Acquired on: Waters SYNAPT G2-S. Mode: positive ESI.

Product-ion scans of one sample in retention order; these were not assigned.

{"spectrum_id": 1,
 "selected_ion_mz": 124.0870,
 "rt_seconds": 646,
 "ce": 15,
 "peaks": {"84.0642": 408,"124.0887": 1000}}

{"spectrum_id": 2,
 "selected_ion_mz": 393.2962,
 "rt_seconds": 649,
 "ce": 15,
 "peaks": {"95.8948": 219,"102.9300": 227,"105.0696": 196,"123.9808": 265,"150.1271": 151,"162.8599": 151,"194.7679": 208,"196.0639": 246,"208.9555": 164,"221.0900": 139,"228.8548": 119,"242.9757": 133,"271.0917": 133,"274.0468": 120,"281.1647": 120,"284.3333": 246,"322.2662": 246,"332.2122": 158,"349.2248": 139,"366.1612": 133,"382.8596": 227,"393.3018": 1000}}

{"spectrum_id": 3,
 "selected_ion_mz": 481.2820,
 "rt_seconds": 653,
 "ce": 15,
 "peaks": {"57.8890": 130,"70.0852": 287,"79.0527": 183,"144.0903": 322,"166.0782": 191,"184.0733": 226,"199.8400": 191,"222.8261": 348,"273.2906": 278,"304.2592": 852,"323.1161": 139,"340.3132": 174,"383.9365": 244,"423.3178": 737,"423.3294": 792,"423.5130": 252,"424.3087": 270,"441.2989": 174,"442.0941": 200,"464.7161": 452,"481.2838": 1000}}

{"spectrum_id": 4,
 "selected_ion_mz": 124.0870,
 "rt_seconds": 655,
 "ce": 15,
 "peaks": {"83.0605": 211,"124.0866": 1000}}

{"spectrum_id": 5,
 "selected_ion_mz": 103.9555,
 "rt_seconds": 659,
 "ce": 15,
 "peaks": {"52.1045": 517,"63.7450": 636,"64.0042": 905,"74.0961": 1000}}

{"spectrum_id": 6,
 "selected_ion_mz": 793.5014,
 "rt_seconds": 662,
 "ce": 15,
 "peaks": {"146.8596": 60,"166.0663": 102,"184.0720": 1000,"226.0201": 58,"481.2781": 65,"490.2947": 71,"513.3443": 60,"551.0765": 71,"575.4946": 129,"585.3570": 168,"623.4957": 158,"651.5337": 87,"652.5187": 73,"661.4953": 207,"722.4582": 65,"737.1288": 74,"737.4376": 249,"737.4525": 228,"757.5595": 67,"759.3242": 69,"772.4886": 112,"781.5386": 100}}

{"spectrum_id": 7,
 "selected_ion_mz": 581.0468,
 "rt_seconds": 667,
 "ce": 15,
 "peaks": {"89.0593": 322,"101.0428": 265,"106.9505": 322,"121.0919": 407,"221.0844": 271,"247.2431": 322,"260.0803": 288,"333.1883": 254,"389.2525": 322,"431.1159": 322,"442.9832": 712,"457.3096": 390,"466.4299": 271,"525.3459": 339,"535.3234": 322,"563.2367": 508,"581.0397": 1000}}

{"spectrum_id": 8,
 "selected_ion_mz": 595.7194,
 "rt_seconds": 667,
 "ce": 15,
 "peaks": {"115.1123": 762,"142.9381": 905,"213.1531": 762,"311.0773": 1000,"428.3964": 952,"473.3443": 952,"536.6438": 810,"538.7490": 905,"556.5967": 905,"569.6641": 714,"579.0499": 905,"590.5737": 857}}

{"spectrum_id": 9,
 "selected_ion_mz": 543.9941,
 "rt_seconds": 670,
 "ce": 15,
 "peaks": {"96.9552": 283,"112.9382": 358,"133.1001": 217,"133.1048": 368,"177.1129": 472,"269.1838": 472,"319.8067": 490,"365.1528": 698,"443.2656": 736,"458.2540": 453,"469.3405": 321,"476.2791": 490,"485.8591": 434,"490.2955": 358,"493.8827": 302,"499.2393": 283,"529.6671": 377,"536.7781": 1000}}

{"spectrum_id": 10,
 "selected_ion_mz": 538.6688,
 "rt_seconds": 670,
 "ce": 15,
 "peaks": {"121.0672": 400,"179.1928": 354,"200.8612": 354,"249.2611": 323,"264.2635": 554,"276.8036": 308,"287.9093": 508,"289.1737": 231,"299.1820": 600,"301.1226": 246,"413.2510": 231,"441.2130": 231,"446.8242": 246,"487.8983": 554,"497.2742": 385,"497.2848": 231,"498.2747": 1000,"499.1338": 231}}

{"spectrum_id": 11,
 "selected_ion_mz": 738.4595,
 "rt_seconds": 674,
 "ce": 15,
 "peaks": {"97.0991": 117,"162.9543": 269,"173.1333": 166,"203.1783": 93,"235.9823": 132,"313.2800": 280,"341.2945": 186,"488.3863": 181,"492.3600": 191,"553.3553": 200,"563.2680": 210,"582.3857": 98,"599.5011": 1000,"600.4970": 164,"600.5156": 112,"601.5109": 244,"601.5228": 107,"671.2913": 317,"679.9152": 303,"707.9749": 107,"723.5164": 127,"738.4693": 146}}

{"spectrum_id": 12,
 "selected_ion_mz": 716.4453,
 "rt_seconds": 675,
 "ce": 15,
 "peaks": {"109.0999": 266,"271.2424": 203,"314.0324": 253,"373.9847": 443,"417.2352": 583,"433.0679": 304,"434.8823": 190,"538.0759": 1000,"575.4839": 203,"575.5024": 392,"647.2648": 583,"648.4512": 228,"666.2111": 190,"676.3434": 240,"676.9360": 430,"716.4443": 203}}

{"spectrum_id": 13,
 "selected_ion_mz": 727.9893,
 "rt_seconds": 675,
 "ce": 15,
 "peaks": {"87.0451": 277,"123.1187": 245,"138.1301": 383,"184.0689": 149,"371.2594": 287,"406.2046": 149,"423.4540": 160,"429.8287": 479,"455.3098": 181,"468.4204": 266,"475.3376": 202,"545.2950": 426,"604.5262": 245,"616.3541": 245,"621.9021": 362,"626.5166": 181,"663.9045": 213,"687.0170": 447,"694.9452": 1000,"715.7947": 521}}

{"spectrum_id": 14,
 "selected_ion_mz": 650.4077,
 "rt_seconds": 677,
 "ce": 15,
 "peaks": {"145.1031": 181,"147.1792": 138,"172.1234": 155,"177.8956": 151,"241.8222": 141,"280.2773": 131,"311.8796": 148,"397.1370": 165,"403.3717": 134,"431.3125": 191,"437.0831": 272,"439.7361": 171,"440.2079": 171,"550.8868": 201,"551.3331": 134,"588.4832": 134,"593.3036": 131,"607.3745": 131,"615.3699": 208,"621.9226": 131,"635.8708": 165,"650.4092": 1000}}

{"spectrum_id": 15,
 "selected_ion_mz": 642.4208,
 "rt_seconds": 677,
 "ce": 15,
 "peaks": {"74.0960": 46,"113.8840": 63,"148.9587": 52,"173.0900": 84,"239.1820": 56,"278.9487": 65,"300.8400": 91,"341.3940": 54,"384.7532": 67,"387.1790": 84,"389.1989": 117,"422.1844": 65,"431.3890": 84,"444.2662": 63,"446.9978": 50,"447.2794": 58,"517.3175": 82,"536.2756": 115,"556.7253": 48,"579.4515": 52,"579.5479": 58,"642.4199": 1000}}

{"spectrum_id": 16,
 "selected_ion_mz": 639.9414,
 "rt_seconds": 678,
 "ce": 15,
 "peaks": {"81.0691": 395,"85.9508": 314,"188.1057": 837,"217.1422": 453,"319.3706": 407,"333.1920": 558,"363.1717": 337,"411.8689": 604,"419.2693": 372,"437.2005": 395,"441.3139": 326,"502.5501": 1000,"534.3956": 477,"539.7009": 372,"550.2620": 337,"554.3664": 384,"558.3911": 360,"565.6064": 453,"593.3740": 604,"598.3862": 663,"612.3450": 314,"615.8061": 326}}

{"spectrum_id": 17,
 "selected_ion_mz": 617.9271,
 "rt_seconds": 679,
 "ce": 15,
 "peaks": {"148.1230": 594,"165.1328": 297,"177.1129": 297,"236.2354": 891,"257.2248": 438,"264.2732": 312,"277.1247": 766,"282.2735": 688,"283.2588": 688,"301.2094": 484,"353.1557": 375,"363.1735": 422,"410.4331": 359,"413.1295": 359,"446.3886": 641,"470.3479": 375,"471.3161": 312,"481.2676": 1000,"493.6849": 312,"578.0400": 562,"578.5425": 297,"613.3340": 312}}

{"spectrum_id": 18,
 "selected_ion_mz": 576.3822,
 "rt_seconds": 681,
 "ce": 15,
 "peaks": {"89.0590": 192,"227.9184": 402,"252.0726": 128,"294.9968": 98,"303.8141": 64,"310.2260": 77,"357.7806": 124,"370.3349": 81,"372.8726": 137,"407.3924": 90,"413.0006": 124,"420.6843": 77,"466.2707": 64,"489.1380": 68,"494.1559": 68,"494.7782": 103,"497.3385": 94,"520.5648": 94,"533.6617": 128,"536.4714": 150,"562.0204": 64,"576.3812": 1000}}

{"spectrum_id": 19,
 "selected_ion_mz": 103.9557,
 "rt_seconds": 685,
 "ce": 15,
 "peaks": {"53.9307": 254,"56.9338": 508,"61.0738": 491,"64.0015": 458,"64.0949": 271,"67.9664": 441,"75.0040": 1000,"75.9565": 322,"80.9645": 610,"87.0262": 271,"88.9353": 557,"91.0166": 525,"94.9859": 288,"95.0490": 313,"100.0640": 254}}

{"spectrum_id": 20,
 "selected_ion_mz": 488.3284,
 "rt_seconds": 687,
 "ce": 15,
 "peaks": {"127.1134": 1000,"217.8339": 184,"234.0484": 434,"246.7994": 197,"306.9186": 408,"327.2893": 197,"364.1150": 237,"389.7996": 197,"406.1934": 211,"453.3101": 224,"482.4301": 263}}

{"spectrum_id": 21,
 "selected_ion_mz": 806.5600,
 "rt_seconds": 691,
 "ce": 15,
 "peaks": {"71.0714": 99,"86.0935": 77,"86.0980": 141,"184.0735": 1000,"185.0745": 57,"186.0790": 59,"273.1425": 62,"350.2783": 57,"358.0043": 55,"468.8552": 76,"512.3620": 68,"601.5333": 55,"614.6959": 62,"623.4890": 162,"623.5021": 251,"624.4950": 224,"625.5048": 97,"646.2296": 55,"654.1555": 78,"747.4804": 101,"748.4775": 61,"806.5600": 732}}

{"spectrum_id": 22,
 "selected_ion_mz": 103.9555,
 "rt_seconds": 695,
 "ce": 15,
 "peaks": {"58.4207": 1000}}

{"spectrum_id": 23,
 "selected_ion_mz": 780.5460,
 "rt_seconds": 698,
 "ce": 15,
 "peaks": {"184.0710": 885,"185.0762": 188,"185.2077": 118,"238.2765": 124,"422.4592": 100,"478.3122": 118,"495.0328": 130,"495.0662": 94,"597.4500": 94,"597.4689": 197,"597.4852": 528,"597.4958": 153,"599.5006": 148,"607.4714": 94,"631.4146": 103,"659.4379": 136,"701.2101": 106,"720.3946": 127,"723.4736": 142,"723.5059": 114,"764.4041": 118,"780.5429": 1000}}

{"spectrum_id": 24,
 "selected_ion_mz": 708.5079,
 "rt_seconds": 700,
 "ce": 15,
 "peaks": {"327.0766": 158,"383.1395": 231,"384.1398": 51,"439.2007": 521,"440.2046": 163,"495.2625": 1000,"496.2666": 397,"497.2695": 35,"551.3248": 504,"552.3286": 169,"553.3259": 58,"607.3832": 354,"607.3955": 174,"608.3896": 235,"609.3900": 39,"663.4490": 632,"664.4516": 344,"665.4574": 93,"708.4990": 34,"708.5101": 58}}

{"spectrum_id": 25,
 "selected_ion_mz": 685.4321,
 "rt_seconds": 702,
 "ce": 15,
 "peaks": {"685.4305": 1000}}

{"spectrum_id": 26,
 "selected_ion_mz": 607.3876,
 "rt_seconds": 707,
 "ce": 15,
 "peaks": {"213.2055": 71,"327.0757": 661,"328.0750": 121,"383.1400": 603,"384.1445": 149,"387.1103": 81,"439.1955": 484,"439.2043": 422,"440.1902": 87,"440.2123": 83,"495.2636": 1000,"496.2542": 159,"496.2667": 441,"497.2599": 64,"497.2750": 156,"551.3263": 677,"552.3212": 105,"552.3327": 125,"553.3283": 79,"604.3740": 101,"607.3811": 74,"607.3949": 106}}

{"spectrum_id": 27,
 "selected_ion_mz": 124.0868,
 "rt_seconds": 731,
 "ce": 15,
 "peaks": {"76.7686": 479,"124.0846": 1000}}

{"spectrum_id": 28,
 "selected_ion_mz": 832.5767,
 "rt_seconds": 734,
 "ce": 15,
 "peaks": {"86.0960": 83,"124.9991": 37,"146.9787": 35,"184.0725": 1000,"185.0714": 31,"185.0778": 37,"649.4979": 40,"649.5153": 164,"650.5135": 103,"773.5113": 62,"774.5089": 70,"832.5735": 564,"832.5884": 156}}

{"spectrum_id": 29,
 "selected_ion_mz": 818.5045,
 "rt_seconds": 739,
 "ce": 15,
 "peaks": {"86.0965": 62,"125.0007": 48,"184.0734": 1000,"185.0777": 45,"626.6329": 30,"635.4428": 31,"645.4798": 32,"661.3385": 30,"759.4314": 394,"760.4331": 206,"760.4475": 76,"761.4210": 49,"761.4459": 58,"818.5031": 572}}

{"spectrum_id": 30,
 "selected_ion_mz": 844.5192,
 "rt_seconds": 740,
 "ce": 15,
 "peaks": {"86.0974": 32,"184.0739": 70,"221.2531": 29,"534.2764": 28,"595.4415": 38,"661.4528": 115,"662.4532": 79,"662.4976": 32,"784.4232": 59,"784.4442": 37,"785.2604": 44,"785.4323": 208,"785.4460": 883,"786.4507": 435,"787.4493": 117,"787.4629": 52,"788.4528": 32,"799.5765": 30,"826.9252": 35,"827.5082": 32,"835.2291": 44,"844.5168": 1000}}

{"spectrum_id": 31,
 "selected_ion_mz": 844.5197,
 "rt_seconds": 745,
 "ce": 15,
 "peaks": {"64.0944": 39,"184.0723": 98,"233.0416": 39,"396.1600": 36,"470.7929": 36,"555.3818": 44,"608.3633": 41,"622.1996": 42,"623.5104": 45,"661.4496": 238,"662.4500": 41,"663.4457": 48,"696.7489": 54,"784.4206": 63,"784.4439": 86,"785.4450": 1000,"786.4429": 336,"786.4664": 129,"787.4438": 249,"787.4599": 199,"788.4603": 54,"844.5162": 991}}

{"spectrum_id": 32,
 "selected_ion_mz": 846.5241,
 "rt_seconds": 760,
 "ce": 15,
 "peaks": {"107.0869": 64,"162.9551": 69,"548.1412": 76,"662.4520": 59,"663.4510": 101,"740.4308": 65,"755.3419": 70,"785.4484": 120,"786.4514": 1000,"786.4727": 151,"787.4308": 96,"787.4412": 277,"787.4601": 343,"788.4558": 145,"788.4725": 90,"804.0973": 104,"817.7056": 76,"828.8306": 65,"844.5213": 235,"844.5354": 100,"846.5114": 363,"846.5324": 688}}

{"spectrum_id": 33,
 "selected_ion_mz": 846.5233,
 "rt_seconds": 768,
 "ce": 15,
 "peaks": {"118.0760": 41,"184.0741": 55,"591.0502": 40,"625.5087": 46,"662.4611": 160,"663.4548": 50,"663.4675": 39,"663.4943": 50,"785.4379": 72,"785.4506": 158,"785.4620": 50,"786.4448": 876,"786.4594": 404,"787.4329": 167,"787.4464": 652,"787.4747": 72,"788.4356": 78,"788.4548": 185,"789.4458": 46,"844.5106": 58,"844.5258": 226,"846.5245": 1000}}

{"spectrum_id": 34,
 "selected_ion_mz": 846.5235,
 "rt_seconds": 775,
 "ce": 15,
 "peaks": {"86.0965": 45,"184.0758": 37,"283.1674": 34,"624.4984": 53,"645.4750": 30,"662.4543": 72,"662.4752": 32,"663.4509": 82,"663.4684": 33,"780.6805": 45,"785.0399": 43,"785.4470": 217,"786.4501": 1000,"787.4500": 491,"788.4456": 63,"788.4629": 78,"828.5352": 44,"840.3596": 35,"844.5096": 75,"844.5306": 229,"846.5156": 811,"846.5361": 348}}

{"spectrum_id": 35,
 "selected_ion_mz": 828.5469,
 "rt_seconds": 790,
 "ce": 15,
 "peaks": {"86.0970": 36,"146.9814": 105,"184.0728": 79,"441.2383": 30,"513.2360": 31,"623.4988": 80,"623.5132": 33,"625.5145": 55,"645.4809": 848,"646.4854": 367,"647.4962": 596,"648.4994": 225,"769.4725": 606,"770.4775": 264,"771.4862": 487,"772.4898": 130,"828.5449": 1000}}

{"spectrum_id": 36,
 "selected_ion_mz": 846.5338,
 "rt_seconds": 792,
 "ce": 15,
 "peaks": {"102.0670": 21,"162.9557": 29,"184.0696": 30,"184.0755": 36,"193.1158": 16,"241.1990": 17,"625.5129": 17,"626.5291": 25,"651.5179": 18,"663.4645": 74,"664.4626": 17,"720.7144": 21,"786.4295": 37,"786.4503": 139,"786.4619": 47,"787.4589": 520,"788.4588": 57,"788.4707": 174,"789.4573": 45,"789.4744": 25,"844.5316": 39,"846.5320": 1000}}

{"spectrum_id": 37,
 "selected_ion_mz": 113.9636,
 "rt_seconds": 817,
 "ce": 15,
 "peaks": {"82.9286": 970,"102.1774": 424,"113.9613": 1000}}

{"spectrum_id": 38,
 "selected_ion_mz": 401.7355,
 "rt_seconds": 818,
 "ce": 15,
 "peaks": {"105.0024": 40,"118.9211": 63,"131.0164": 31,"136.9310": 190,"145.0338": 31,"192.9572": 47,"367.1926": 1000,"368.1953": 224,"369.2007": 43,"371.1787": 36}}

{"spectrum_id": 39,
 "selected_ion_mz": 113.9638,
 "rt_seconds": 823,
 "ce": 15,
 "peaks": {"57.2486": 642,"61.5722": 625,"63.7069": 1000,"67.0875": 516,"104.9533": 857,"113.9626": 746}}

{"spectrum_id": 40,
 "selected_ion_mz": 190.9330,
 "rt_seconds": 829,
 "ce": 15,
 "peaks": {"84.1176": 117,"89.0392": 110,"98.9691": 123,"105.9168": 175,"107.0480": 130,"109.9028": 97,"111.9714": 175,"122.9728": 97,"132.9040": 1000,"135.0390": 123,"137.8948": 130,"138.9985": 162,"149.9519": 91,"152.8765": 182,"152.9009": 221,"158.0870": 161,"175.0826": 97}}

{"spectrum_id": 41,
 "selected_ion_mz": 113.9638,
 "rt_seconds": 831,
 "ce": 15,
 "peaks": {"52.8926": 805,"57.0243": 610,"66.9146": 634,"66.9973": 512,"74.9205": 634,"86.8904": 780,"89.8832": 1000,"94.9021": 463,"95.8894": 390,"97.8690": 708,"99.0156": 390,"104.9903": 927}}

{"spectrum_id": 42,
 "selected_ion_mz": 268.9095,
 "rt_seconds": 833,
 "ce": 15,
 "peaks": {"97.9687": 334,"109.8956": 516,"112.9012": 363,"128.8738": 621,"132.9054": 420,"140.8715": 411,"149.9061": 401,"150.9155": 1000,"155.8596": 802,"156.8894": 449,"166.9349": 554,"172.8629": 468,"184.8637": 907,"185.8757": 503,"188.8786": 401,"204.8352": 354,"210.8823": 354,"212.8675": 420,"214.0062": 325,"230.8898": 525,"246.7958": 363,"252.8480": 334}}

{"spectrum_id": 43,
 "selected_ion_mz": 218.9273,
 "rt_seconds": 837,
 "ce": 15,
 "peaks": {"70.9415": 178,"77.0407": 536,"96.9591": 149,"112.9543": 407,"115.0559": 139,"130.9257": 337,"132.9038": 1000,"133.9125": 446,"133.9264": 159,"136.9304": 169,"143.0712": 169,"143.0744": 353,"148.9199": 327,"149.9274": 169,"151.9633": 149,"158.9702": 257,"176.9005": 218,"190.0634": 228,"191.0834": 208,"192.8691": 159,"204.8348": 188,"217.0894": 288}}

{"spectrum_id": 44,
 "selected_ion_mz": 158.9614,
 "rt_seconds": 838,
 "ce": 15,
 "peaks": {"55.9348": 1000,"89.9393": 288,"90.0473": 727,"96.9738": 288,"116.9188": 242,"117.9580": 439,"119.9562": 212,"128.0632": 485,"133.0657": 348,"145.0376": 299}}

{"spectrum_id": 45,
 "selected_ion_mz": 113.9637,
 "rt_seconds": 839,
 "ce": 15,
 "peaks": {"53.9388": 1000,"67.0622": 1000,"71.9302": 846,"88.9190": 731}}

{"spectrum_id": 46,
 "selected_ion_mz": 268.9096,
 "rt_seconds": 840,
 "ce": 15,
 "peaks": {"113.9626": 646,"132.9055": 569,"139.8629": 754,"140.8728": 584,"148.9244": 523,"149.9067": 815,"158.8886": 615,"161.8627": 492,"165.0679": 539,"168.8707": 1000,"182.8758": 692,"184.8609": 631,"190.8687": 492,"196.8664": 539,"196.9045": 692,"206.8204": 631,"210.8794": 626,"210.8850": 524,"212.8832": 615,"214.0059": 615,"255.8116": 708,"264.7991": 523}}

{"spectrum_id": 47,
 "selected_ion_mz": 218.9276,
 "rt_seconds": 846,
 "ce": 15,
 "peaks": {"94.9446": 520,"100.9764": 302,"116.9299": 413,"122.0846": 571,"128.0607": 238,"132.9028": 333,"133.9119": 920,"143.8599": 540,"145.8722": 365,"151.9239": 440,"163.0772": 365,"168.9258": 397,"176.9295": 302,"178.9669": 302,"205.0875": 651,"209.8758": 254,"215.0447": 302,"217.0849": 1000}}

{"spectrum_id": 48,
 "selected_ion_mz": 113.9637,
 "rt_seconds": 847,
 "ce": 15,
 "peaks": {"57.9854": 833,"58.0018": 1000,"70.0772": 800,"75.0255": 600,"94.8679": 827,"103.0194": 933,"109.9208": 800,"109.9863": 733}}

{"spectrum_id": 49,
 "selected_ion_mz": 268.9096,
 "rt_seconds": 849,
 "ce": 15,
 "peaks": {"72.9380": 347,"99.9198": 383,"111.8422": 329,"132.9025": 587,"149.9070": 1000,"149.9128": 247,"151.9234": 240,"155.8620": 367,"167.8679": 409,"172.8586": 321,"182.8750": 303,"186.8708": 579,"190.8748": 302,"192.8692": 258,"200.7656": 579,"204.8325": 730,"205.8786": 570,"207.8842": 321,"210.8854": 293,"211.8820": 276,"245.8148": 285,"264.8037": 276}}

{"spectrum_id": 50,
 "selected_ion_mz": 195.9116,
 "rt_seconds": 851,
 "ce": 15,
 "peaks": {"74.0389": 365,"82.9290": 742,"86.9214": 351,"94.9657": 392,"97.0054": 270,"113.9517": 527,"113.9645": 1000,"116.9596": 270,"118.9792": 376,"120.9547": 216,"132.9012": 473,"138.9603": 230,"138.9676": 406,"141.1279": 216,"146.9325": 365,"155.9316": 297,"158.1582": 390,"162.1399": 419,"165.1942": 243,"170.9334": 432,"179.9399": 257,"182.0225": 595}}

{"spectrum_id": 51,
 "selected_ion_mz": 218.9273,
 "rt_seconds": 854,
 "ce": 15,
 "peaks": {"84.9594": 448,"86.9532": 294,"93.0566": 546,"98.9361": 322,"115.0536": 364,"120.9552": 448,"122.9136": 448,"132.9016": 532,"133.9121": 1000,"134.9210": 390,"138.0068": 294,"138.9634": 783,"139.9440": 797,"149.9098": 937,"150.9135": 406,"151.9243": 406,"156.0494": 378,"166.9291": 364,"168.9258": 364,"169.9330": 350,"175.9198": 392,"202.8324": 616}}

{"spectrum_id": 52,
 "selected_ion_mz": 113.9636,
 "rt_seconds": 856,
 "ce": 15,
 "peaks": {"50.6531": 397,"51.7652": 1000,"53.6607": 253,"62.0527": 253,"69.6324": 277,"70.0406": 224,"70.3976": 710,"75.4634": 217,"77.3712": 229,"84.6637": 578,"87.6435": 214,"92.7091": 225,"93.3184": 289,"95.6791": 193,"98.7037": 265,"101.2406": 494,"103.6628": 325,"107.6164": 193}}

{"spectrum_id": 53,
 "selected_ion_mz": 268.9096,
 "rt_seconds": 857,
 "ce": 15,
 "peaks": {"132.9029": 328,"140.8749": 321,"144.8670": 357,"149.9058": 381,"155.8588": 901,"166.9329": 455,"167.9156": 214,"181.1022": 312,"181.1361": 214,"189.8764": 491,"192.8698": 312,"198.8633": 303,"198.9265": 284,"206.8873": 286,"208.8981": 303,"210.8797": 668,"210.8850": 1000,"214.8849": 286,"229.8762": 357,"229.8940": 544,"230.8857": 214,"233.0016": 277}}

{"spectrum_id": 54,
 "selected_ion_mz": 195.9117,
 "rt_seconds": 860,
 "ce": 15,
 "peaks": {"55.9349": 254,"70.9416": 639,"72.9380": 272,"73.0346": 312,"89.9429": 1000,"116.9780": 754,"132.9028": 410,"138.9617": 377,"150.8103": 246,"154.0949": 656,"191.0469": 606,"193.1279": 853}}

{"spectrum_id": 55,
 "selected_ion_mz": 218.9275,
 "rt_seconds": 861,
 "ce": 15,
 "peaks": {"90.9665": 210,"109.1422": 181,"115.0571": 149,"131.9160": 160,"132.9039": 755,"133.9104": 1000,"135.9699": 181,"140.9613": 564,"149.9076": 286,"151.0534": 340,"151.9231": 660,"158.9647": 245,"160.9144": 479,"168.9272": 192,"172.8647": 372,"177.1233": 223,"195.9257": 202,"216.0813": 542}}

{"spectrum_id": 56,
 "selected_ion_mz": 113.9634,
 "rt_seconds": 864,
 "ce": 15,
 "peaks": {"51.9649": 994,"68.9191": 847,"84.0537": 1000,"89.9781": 515,"95.9083": 994}}

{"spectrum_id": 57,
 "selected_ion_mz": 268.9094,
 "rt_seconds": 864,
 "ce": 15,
 "peaks": {"121.9947": 439,"132.9036": 774,"141.8676": 298,"149.9023": 369,"150.9125": 964,"152.9002": 298,"158.8869": 250,"174.8493": 417,"174.9034": 250,"176.8190": 321,"182.9392": 428,"190.0784": 367,"192.8663": 1000,"192.8762": 560,"202.9104": 262,"210.8818": 319,"212.8569": 345,"215.7915": 358,"219.8266": 286,"235.8908": 560,"261.8385": 274,"266.7980": 262}}

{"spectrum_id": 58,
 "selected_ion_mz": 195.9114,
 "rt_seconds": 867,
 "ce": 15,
 "peaks": {"52.9154": 257,"62.9221": 384,"72.0445": 205,"81.0166": 274,"95.0155": 1000,"99.9885": 260,"112.9656": 274,"113.9392": 343,"113.9602": 353,"116.9095": 231,"118.1367": 534,"120.9445": 343,"120.9545": 205,"120.9845": 466,"138.9619": 315,"146.8982": 411,"156.9759": 644,"160.1777": 233,"176.0860": 192,"181.1581": 219,"186.7813": 356,"189.9160": 329}}

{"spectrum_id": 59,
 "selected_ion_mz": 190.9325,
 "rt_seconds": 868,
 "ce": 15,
 "peaks": {"72.9527": 123,"104.9552": 70,"111.8918": 66,"130.9096": 141,"132.9045": 1000,"133.9092": 132,"135.0425": 84,"150.9153": 229,"163.0021": 110,"168.9229": 88,"172.8671": 141}}

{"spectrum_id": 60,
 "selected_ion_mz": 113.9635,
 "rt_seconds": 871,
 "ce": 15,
 "peaks": {"53.9189": 708,"59.9173": 292,"61.9459": 312,"92.9232": 625,"98.9100": 292,"101.1351": 366,"104.1386": 1000,"105.0947": 833,"113.9625": 542}}

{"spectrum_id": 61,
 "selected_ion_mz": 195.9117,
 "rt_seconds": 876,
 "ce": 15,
 "peaks": {"56.0543": 330,"78.0273": 396,"88.1065": 375,"96.9634": 355,"101.0073": 282,"105.1065": 340,"124.8964": 717,"131.1167": 358,"133.1221": 527,"139.0249": 547,"139.1346": 564,"142.1071": 415,"149.9052": 830,"157.8904": 340,"160.2043": 509,"177.1481": 396,"179.1223": 623,"187.8540": 321,"189.8344": 1000}}

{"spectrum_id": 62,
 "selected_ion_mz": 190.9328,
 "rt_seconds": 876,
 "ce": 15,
 "peaks": {"70.9443": 330,"97.9688": 297,"100.9317": 165,"105.9632": 209,"107.0480": 518,"113.9638": 407,"114.9727": 328,"130.9432": 484,"132.8547": 220,"132.9038": 1000,"132.9969": 352,"134.8991": 209,"135.0437": 308,"144.8990": 165,"150.9128": 528,"151.1708": 297,"152.9224": 275,"153.8192": 165,"161.0963": 562}}

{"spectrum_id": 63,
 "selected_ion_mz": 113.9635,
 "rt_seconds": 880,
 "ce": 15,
 "peaks": {"67.0586": 475,"68.6259": 254,"72.9361": 1000,"90.3498": 576,"92.9610": 729}}
